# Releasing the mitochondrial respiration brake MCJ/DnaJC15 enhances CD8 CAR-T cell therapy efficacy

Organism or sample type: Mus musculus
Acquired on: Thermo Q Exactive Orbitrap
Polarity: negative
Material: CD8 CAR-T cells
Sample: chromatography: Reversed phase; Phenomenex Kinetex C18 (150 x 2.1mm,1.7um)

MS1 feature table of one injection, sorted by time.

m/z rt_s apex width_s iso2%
653.459 155 8.1e4 2 -
221.118 155 5.8e4 5 -
535.413 156 1.8e5 12 -
97.328 156 1.8e5 4 -
383.317 156 1.4e5 3 -
429.213 156 1.1e5 11 -
437.291 156 9.9e4 2 -
413.246 156 9.8e4 2 -
97.981 156 9.0e4 26 -
850.488 156 8.5e4 6 -
283.068 156 8.1e4 8 -
160.937 156 7.4e4 4 -
468.281 156 6.6e4 1 -
117.933 156 8.1e4 2 -
531.305 156 7.5e4 11 -
185.082 156 1.4e5 7 -
252.099 156 1.1e5 10 -
207.105 156 1.0e5 3 -
403.138 156 6.7e4 2 -
111.045 156 6.3e4 3 -
185.118 157 9.0e4 5 -
375.309 157 2.1e5 2 -
761.580 157 1.1e5 1 -
870.513 157 1.1e5 15 -
259.119 157 1.1e5 13 -
266.147 157 8.3e4 3 -
153.092 157 8.0e4 4 -
389.296 157 4.0e5 9 -
93.824 157 1.1e5 5 -
239.129 157 9.3e4 26 -
469.283 157 9.2e4 4 -
227.015 157 8.7e4 9 -
365.249 157 7.8e4 2 -
809.480 157 7.0e4 2 -
155.071 157 6.5e4 3 -
185.075 157 1.9e5 6 -
653.387 157 9.5e4 19 -
301.121 157 8.0e4 2 -
377.273 157 7.3e4 5 -
381.260 157 6.6e4 3 -
